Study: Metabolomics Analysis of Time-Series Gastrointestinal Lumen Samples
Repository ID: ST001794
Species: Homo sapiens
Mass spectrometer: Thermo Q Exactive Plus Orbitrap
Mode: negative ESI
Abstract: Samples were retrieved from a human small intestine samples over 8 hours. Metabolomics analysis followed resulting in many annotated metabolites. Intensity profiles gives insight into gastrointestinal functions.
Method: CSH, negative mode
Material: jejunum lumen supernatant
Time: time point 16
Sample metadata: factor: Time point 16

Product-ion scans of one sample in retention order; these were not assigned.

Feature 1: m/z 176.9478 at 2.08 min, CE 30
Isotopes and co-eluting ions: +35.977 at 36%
-----
94.9787 9%
156.9415 100%
158.9372 9%
176.9472 20%
-----

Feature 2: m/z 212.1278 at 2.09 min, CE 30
-----
92.0489 29%
134.0266 7%
136.0419 23%
140.9998 37%
146.0958 45%
148.1115 100%
156.0107 20%
-----

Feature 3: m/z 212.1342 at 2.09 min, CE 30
-----
92.0490 31%
134.0264 6%
136.0420 22%
140.9998 32%
146.0958 45%
148.1115 100%
156.0107 21%
-----

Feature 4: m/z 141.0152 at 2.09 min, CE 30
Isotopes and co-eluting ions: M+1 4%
-----
88.5051 90%
117.5330 100%
128.0663 90%
-----

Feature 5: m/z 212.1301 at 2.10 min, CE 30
-----
92.0489 28%
134.0264 5%
136.0422 21%
140.9998 36%
146.0958 43%
148.1115 100%
156.0108 21%
212.1314 6%
-----

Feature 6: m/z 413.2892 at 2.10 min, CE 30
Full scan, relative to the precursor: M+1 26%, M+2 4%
-----
85.5377 22%
99.2243 19%
110.2886 19%
117.5122 21%
123.7895 21%
197.8735 29%
197.8921 100%
-----

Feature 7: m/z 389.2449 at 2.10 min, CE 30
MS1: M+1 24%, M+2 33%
-----
150.8607 79%
159.1932 85%
185.2639 84%
189.2468 74%
203.9521 100%
-----

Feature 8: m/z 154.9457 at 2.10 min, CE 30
-----
72.9913 1%
117.1120 1%
154.9457 100%
-----

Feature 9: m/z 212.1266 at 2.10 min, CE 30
-----
92.0489 35%
134.0265 5%
136.0419 23%
140.9998 36%
146.0958 50%
148.1115 100%
156.0109 26%
-----

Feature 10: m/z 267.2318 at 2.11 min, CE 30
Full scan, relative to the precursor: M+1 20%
-----
267.1621 1%
267.2318 100%
-----

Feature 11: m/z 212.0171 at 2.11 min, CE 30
-----
92.0488 31%
136.0420 28%
140.9998 35%
146.0958 47%
148.1115 100%
156.0108 22%
-----

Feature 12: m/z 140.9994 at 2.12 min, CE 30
-----
93.8884 100%
-----

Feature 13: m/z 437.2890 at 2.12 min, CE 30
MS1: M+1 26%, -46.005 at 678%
-----
201.0475 26%
272.9209 36%
336.8568 32%
354.8664 100%
412.0411 23%
418.8595 24%
435.2394 24%
-----

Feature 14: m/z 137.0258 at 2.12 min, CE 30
-----
76.9683 14%
81.1068 6%
94.9790 100%
-----

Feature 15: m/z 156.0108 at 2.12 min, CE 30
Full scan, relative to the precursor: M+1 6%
-----
92.0489 48%
156.0108 100%
-----

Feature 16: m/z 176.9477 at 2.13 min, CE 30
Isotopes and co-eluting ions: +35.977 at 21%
-----
94.9789 13%
156.9413 100%
158.9375 10%
176.9474 15%
-----

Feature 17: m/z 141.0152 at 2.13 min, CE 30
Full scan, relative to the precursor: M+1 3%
-----
77.8699 53%
141.0192 100%
-----

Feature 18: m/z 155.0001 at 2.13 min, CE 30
-----
72.9914 100%
-----

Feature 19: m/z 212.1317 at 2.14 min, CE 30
-----
92.0489 28%
134.0265 7%
136.0418 23%
140.9998 35%
146.0958 50%
148.1115 100%
156.0109 24%
-----

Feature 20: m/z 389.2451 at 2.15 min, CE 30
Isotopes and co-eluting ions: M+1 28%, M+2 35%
-----
85.0412 61%
115.1468 57%
201.2205 100%
205.0396 55%
237.0028 66%
-----

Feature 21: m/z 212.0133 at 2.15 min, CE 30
-----
92.0489 33%
134.0267 6%
136.0420 27%
141.0000 39%
146.0959 46%
148.1115 100%
156.0109 22%
212.0120 8%
-----

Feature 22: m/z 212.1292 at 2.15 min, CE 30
-----
92.0489 33%
136.0420 24%
140.9998 34%
146.0958 48%
148.1115 100%
156.0106 23%
-----

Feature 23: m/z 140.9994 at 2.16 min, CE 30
-----
141.0192 100%
-----

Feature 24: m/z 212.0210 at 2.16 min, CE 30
-----
92.0489 34%
134.0264 5%
136.0422 26%
140.9998 37%
146.0958 53%
148.1116 100%
156.0105 25%
212.0242 6%
-----

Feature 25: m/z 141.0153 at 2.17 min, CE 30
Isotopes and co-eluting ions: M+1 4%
-----
129.5655 100%
-----

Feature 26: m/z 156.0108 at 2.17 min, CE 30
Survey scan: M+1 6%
-----
78.9718 5%
79.9797 4%
92.0489 50%
156.0108 100%
-----

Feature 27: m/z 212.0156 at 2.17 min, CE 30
-----
92.0489 32%
136.0421 18%
140.9999 32%
146.0959 48%
148.1115 100%
156.0108 22%
-----

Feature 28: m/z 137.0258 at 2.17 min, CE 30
-----
71.6761 5%
76.9684 12%
94.9788 100%
120.3001 6%
120.8039 5%
124.8512 6%
-----

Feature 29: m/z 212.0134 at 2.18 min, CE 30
-----
92.0489 36%
134.0266 5%
136.0421 25%
140.9997 31%
146.0959 52%
148.1114 100%
156.0109 20%
-----

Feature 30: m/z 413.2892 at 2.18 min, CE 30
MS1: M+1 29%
-----
180.0327 32%
183.0000 37%
184.8182 33%
198.9949 100%
199.0129 29%
288.8800 30%
304.2022 43%
330.8942 38%
352.8717 44%
-----

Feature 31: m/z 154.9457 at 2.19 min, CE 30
-----
154.9070 1%
154.9457 100%
154.9766 1%
-----

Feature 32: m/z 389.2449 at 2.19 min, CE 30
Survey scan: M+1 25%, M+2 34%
-----
139.0117 81%
192.9997 84%
268.1937 90%
274.3295 100%
383.7870 91%
-----

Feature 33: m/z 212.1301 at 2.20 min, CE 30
-----
92.0489 31%
134.0266 5%
136.0422 26%
140.9997 33%
146.0958 50%
148.1115 100%
156.0108 23%
-----

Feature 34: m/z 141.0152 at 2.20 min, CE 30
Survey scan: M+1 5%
-----
74.9695 59%
141.0182 100%
-----

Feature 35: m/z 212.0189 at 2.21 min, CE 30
-----
92.0489 33%
136.0423 22%
140.9998 36%
146.0958 54%
148.1114 100%
156.0105 20%
-----

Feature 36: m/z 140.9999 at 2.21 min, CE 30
-----
97.4492 85%
120.5932 100%
-----

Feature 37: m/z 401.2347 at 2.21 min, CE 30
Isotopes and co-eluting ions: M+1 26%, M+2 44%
-----
279.2325 12%
305.2472 100%
-----

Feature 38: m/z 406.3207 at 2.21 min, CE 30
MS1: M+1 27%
-----
197.8979 100%
212.8641 20%
304.2131 26%
306.2517 30%
-----

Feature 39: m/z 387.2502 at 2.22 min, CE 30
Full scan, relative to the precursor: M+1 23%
-----
305.2471 100%
387.2505 15%
-----

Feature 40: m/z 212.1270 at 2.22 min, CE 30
-----
92.0489 31%
134.0263 5%
136.0420 23%
140.9998 37%
146.0959 51%
148.1115 100%
156.0105 21%
-----

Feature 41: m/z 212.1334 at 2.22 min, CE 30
-----
92.0489 32%
136.0421 24%
141.0000 32%
146.0959 47%
148.1115 100%
156.0109 24%
-----

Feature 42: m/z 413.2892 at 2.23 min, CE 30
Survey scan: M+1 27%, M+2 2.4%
-----
86.8762 77%
139.1931 62%
288.8817 91%
330.8902 100%
-----

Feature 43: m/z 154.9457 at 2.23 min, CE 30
-----
78.9550 1%
154.9457 100%
-----

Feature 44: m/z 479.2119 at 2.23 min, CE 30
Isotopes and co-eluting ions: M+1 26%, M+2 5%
-----
154.9457 79%
172.9563 100%
305.2475 34%
-----

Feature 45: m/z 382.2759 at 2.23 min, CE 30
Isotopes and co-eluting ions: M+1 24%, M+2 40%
-----
83.0320 88%
203.8823 100%
210.0145 86%
254.2804 90%
366.1933 91%
368.2012 99%
-----

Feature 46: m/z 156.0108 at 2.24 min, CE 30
-----
92.0489 49%
156.0109 100%
-----

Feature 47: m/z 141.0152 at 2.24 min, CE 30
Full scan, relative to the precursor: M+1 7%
-----
80.2707 73%
141.0190 100%
-----

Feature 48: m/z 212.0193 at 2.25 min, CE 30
-----
92.0490 33%
134.0264 5%
136.0419 26%
140.9997 33%
146.0958 47%
148.1115 100%
156.0112 19%
-----

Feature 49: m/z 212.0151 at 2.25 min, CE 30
-----
92.0489 28%
134.0260 6%
136.0421 20%
140.9999 33%
146.0959 48%
148.1114 100%
156.0109 21%
-----

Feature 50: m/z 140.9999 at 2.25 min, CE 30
-----
76.0596 100%
-----

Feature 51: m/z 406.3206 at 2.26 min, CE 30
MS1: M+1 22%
-----
80.1646 56%
94.4260 51%
137.9079 61%
149.3285 51%
200.5706 100%
256.2685 55%
-----

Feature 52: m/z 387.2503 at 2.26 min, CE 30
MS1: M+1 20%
-----
305.2474 100%
387.2496 16%
-----

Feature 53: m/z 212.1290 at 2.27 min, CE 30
-----
92.0489 34%
134.0265 5%
136.0422 23%
140.9998 29%
146.0958 44%
148.1115 100%
156.0106 24%
-----

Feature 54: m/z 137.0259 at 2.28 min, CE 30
-----
76.9685 11%
94.9790 100%
120.6950 8%
-----

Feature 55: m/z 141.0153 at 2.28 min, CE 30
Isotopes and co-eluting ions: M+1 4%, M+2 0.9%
-----
76.2322 93%
82.6776 100%
87.4155 95%
110.2426 99%
112.7061 99%
-----

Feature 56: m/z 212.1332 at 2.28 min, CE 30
-----
92.0489 32%
134.0264 5%
136.0419 23%
140.9998 31%
146.0958 51%
148.1115 100%
156.0110 23%
-----

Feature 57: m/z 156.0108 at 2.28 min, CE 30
-----
79.9795 2%
92.0489 46%
156.0108 100%
-----

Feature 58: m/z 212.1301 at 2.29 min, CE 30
-----
92.0489 28%
93.0328 5%
136.0421 27%
140.9998 35%
146.0959 49%
148.1115 100%
156.0110 19%
-----

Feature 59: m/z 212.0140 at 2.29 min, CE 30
-----
92.0489 32%
134.0264 4%
136.0421 23%
140.9998 32%
146.0958 45%
148.1115 100%
156.0108 19%
-----

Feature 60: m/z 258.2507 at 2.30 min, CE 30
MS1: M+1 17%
-----
258.1667 1%
258.2507 100%
258.3163 1%
-----

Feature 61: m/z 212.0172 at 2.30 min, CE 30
-----
92.0489 32%
134.0261 6%
136.0419 22%
140.9998 33%
146.0957 46%
148.1114 100%
156.0109 25%
-----

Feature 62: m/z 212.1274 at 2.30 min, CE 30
-----
92.0489 31%
134.0264 6%
136.0421 27%
140.9998 36%
146.0958 46%
148.1115 100%
156.0108 27%
-----

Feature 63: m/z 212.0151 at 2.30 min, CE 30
-----
92.0488 33%
134.0264 5%
136.0420 22%
140.9997 31%
146.0959 46%
148.1115 100%
156.0108 22%
212.0121 7%
-----

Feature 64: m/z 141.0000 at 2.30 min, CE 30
-----
109.6078 100%
-----

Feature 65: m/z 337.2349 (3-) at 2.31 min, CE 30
-----
254.9058 9%
255.2317 100%
337.2350 33%
-----

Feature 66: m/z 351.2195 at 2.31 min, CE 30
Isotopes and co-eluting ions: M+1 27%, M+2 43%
-----
255.2318 100%
-----

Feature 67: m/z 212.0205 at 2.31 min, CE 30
-----
92.0489 32%
134.0266 6%
136.0421 20%
140.9998 34%
146.0958 45%
148.1115 100%
156.0106 19%
212.0245 5%
-----

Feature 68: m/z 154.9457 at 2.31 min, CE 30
-----
72.9914 1%
154.9457 100%
-----

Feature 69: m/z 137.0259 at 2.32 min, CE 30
-----
72.3282 4%
76.9684 20%
94.9789 100%
106.3498 6%
127.2577 5%
-----

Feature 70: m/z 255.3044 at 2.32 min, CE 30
-----
255.1691 1%
255.1825 1%
255.2316 100%
255.2818 1%
255.2966 1%
255.3109 1%
-----

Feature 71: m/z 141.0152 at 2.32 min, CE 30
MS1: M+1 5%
-----
138.0525 84%
141.0184 100%
-----

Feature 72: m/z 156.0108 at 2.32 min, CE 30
-----
78.9717 2%
92.0489 41%
156.0108 100%
-----

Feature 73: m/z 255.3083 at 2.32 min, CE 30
-----
255.1484 1%
255.2317 100%
255.2822 1%
255.2961 1%
-----

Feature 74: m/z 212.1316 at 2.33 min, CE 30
-----
92.0489 31%
134.0263 6%
136.0420 24%
140.9998 32%
146.0958 48%
148.1115 100%
156.0109 21%
196.8026 7%
-----

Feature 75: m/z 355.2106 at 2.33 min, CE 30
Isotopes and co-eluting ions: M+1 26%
-----
78.9641 6%
98.9703 96%
255.2317 100%
256.2357 7%
257.2383 13%
259.2526 11%
-----

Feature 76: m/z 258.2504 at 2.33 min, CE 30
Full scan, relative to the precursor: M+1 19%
-----
258.1874 1%
258.2506 100%
258.3168 1%
-----

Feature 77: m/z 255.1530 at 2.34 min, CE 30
-----
255.1480 1%
255.2317 100%
255.2822 1%
255.2962 1%
-----

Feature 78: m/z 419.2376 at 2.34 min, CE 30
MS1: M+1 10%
-----
141.0153 29%
255.2318 100%
337.2345 60%
-----

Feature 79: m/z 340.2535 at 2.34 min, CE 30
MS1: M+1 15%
-----
256.2353 4%
258.2506 100%
340.2530 23%
-----

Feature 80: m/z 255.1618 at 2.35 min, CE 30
-----
255.1664 1%
255.2317 100%
-----

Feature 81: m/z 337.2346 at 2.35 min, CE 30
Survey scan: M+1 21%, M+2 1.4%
-----
255.2317 100%
337.2345 16%
-----

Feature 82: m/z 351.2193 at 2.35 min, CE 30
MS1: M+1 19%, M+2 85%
-----
255.2317 100%
-----

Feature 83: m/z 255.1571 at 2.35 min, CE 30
-----
255.1660 1%
255.2317 100%
-----

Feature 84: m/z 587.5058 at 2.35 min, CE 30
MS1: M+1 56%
-----
255.2317 100%
-----

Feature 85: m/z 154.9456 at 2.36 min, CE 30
-----
79.0856 1%
97.8846 1%
103.3323 1%
146.4858 1%
154.9457 100%
-----

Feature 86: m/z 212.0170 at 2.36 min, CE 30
-----
92.0490 31%
134.0262 5%
136.0419 21%
140.9999 34%
146.0960 47%
148.1115 100%
156.0108 23%
199.0094 5%
-----

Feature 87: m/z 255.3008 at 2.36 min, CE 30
-----
255.1675 1%
255.2317 100%
255.3136 1%
-----

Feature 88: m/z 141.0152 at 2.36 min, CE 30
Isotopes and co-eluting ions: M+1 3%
-----
75.9470 100%
86.7610 81%
88.6088 81%
122.5969 85%
131.0441 85%
-----

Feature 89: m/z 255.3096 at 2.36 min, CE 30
-----
255.1480 1%
255.2317 100%
255.2961 1%
-----

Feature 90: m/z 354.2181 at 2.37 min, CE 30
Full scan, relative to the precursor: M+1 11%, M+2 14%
-----
255.2314 38%
256.2351 100%
258.2503 22%
-----

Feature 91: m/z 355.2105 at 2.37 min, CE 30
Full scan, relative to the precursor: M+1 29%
-----
98.9703 94%
255.2317 100%
256.2347 6%
257.2370 11%
-----

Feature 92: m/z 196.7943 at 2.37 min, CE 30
-----
154.9465 100%
-----

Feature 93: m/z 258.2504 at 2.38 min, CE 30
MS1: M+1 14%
-----
258.1664 1%
258.2508 100%
258.3138 1%
-----

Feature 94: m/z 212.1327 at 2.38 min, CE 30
-----
92.0490 37%
134.0263 6%
136.0422 24%
140.9998 36%
146.0959 48%
148.1116 100%
156.0108 22%
-----

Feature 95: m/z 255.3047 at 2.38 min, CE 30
-----
255.1661 1%
255.2317 100%
-----

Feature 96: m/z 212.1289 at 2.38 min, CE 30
-----
92.0489 31%
134.0261 6%
136.0420 22%
140.9998 33%
146.0959 48%
148.1115 100%
156.0109 20%
-----

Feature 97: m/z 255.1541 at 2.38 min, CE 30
-----
255.1671 1%
255.2317 100%
255.2951 1%
-----

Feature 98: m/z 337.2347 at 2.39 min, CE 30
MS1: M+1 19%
-----
254.9058 7%
255.2318 100%
337.2352 20%
-----

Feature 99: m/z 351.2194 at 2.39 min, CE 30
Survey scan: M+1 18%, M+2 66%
-----
255.2318 100%
-----

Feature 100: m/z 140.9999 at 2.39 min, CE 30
-----
70.5137 100%
91.4912 97%
-----

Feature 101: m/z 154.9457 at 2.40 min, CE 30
-----
72.9918 1%
154.9457 100%
-----

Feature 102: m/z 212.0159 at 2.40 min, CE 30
-----
92.0489 35%
136.0420 24%
140.9997 35%
146.0957 53%
148.1115 100%
156.0107 21%
-----

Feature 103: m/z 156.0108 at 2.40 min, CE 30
-----
78.9714 2%
92.0489 48%
156.0107 100%
-----

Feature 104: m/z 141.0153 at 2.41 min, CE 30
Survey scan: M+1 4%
-----
94.9612 66%
141.0182 100%
-----

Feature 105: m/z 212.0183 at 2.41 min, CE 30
-----
92.0489 34%
136.0420 26%
140.9999 34%
146.0958 50%
148.1115 100%
156.0108 23%
-----

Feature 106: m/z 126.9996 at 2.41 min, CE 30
-----
80.0297 91%
84.4224 100%
-----

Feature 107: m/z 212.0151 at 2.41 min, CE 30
-----
92.0489 30%
134.0265 5%
136.0420 19%
140.9999 32%
146.0959 51%
148.1115 100%
156.0107 20%
-----

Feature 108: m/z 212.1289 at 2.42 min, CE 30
-----
92.0489 28%
134.0263 7%
136.0421 22%
140.9997 36%
146.0958 48%
148.1115 100%
156.0108 22%
-----

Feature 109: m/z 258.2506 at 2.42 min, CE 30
-----
100.0442 2%
105.4940 2%
201.2166 3%
258.2509 100%
-----

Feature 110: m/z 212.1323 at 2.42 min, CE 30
-----
92.0489 28%
134.0265 5%
136.0420 24%
140.9998 32%
146.0957 44%
148.1114 100%
156.0106 22%
-----

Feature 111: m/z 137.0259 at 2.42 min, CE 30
-----
76.9684 10%
85.1573 7%
94.9789 100%
-----

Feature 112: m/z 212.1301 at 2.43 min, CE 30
-----
92.0489 34%
136.0419 21%
140.9998 34%
146.0958 47%
148.1115 100%
156.0111 23%
-----

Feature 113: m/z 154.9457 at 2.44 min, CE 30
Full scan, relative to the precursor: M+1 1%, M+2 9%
-----
72.9914 1%
154.9457 100%
-----

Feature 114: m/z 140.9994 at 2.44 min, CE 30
-----
74.3043 80%
82.6016 78%
111.8180 79%
119.5481 100%
-----

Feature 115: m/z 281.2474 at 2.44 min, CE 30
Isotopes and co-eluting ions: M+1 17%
-----
182.7797 1%
281.2473 100%
-----

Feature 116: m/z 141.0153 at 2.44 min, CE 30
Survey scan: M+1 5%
-----
92.2642 100%
125.5183 91%
-----

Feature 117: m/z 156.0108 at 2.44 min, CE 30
-----
92.0490 44%
156.0109 100%
-----

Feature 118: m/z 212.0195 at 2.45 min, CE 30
-----
92.0489 29%
134.0266 5%
136.0419 22%
140.9997 33%
146.0959 48%
148.1115 100%
156.0109 21%
-----
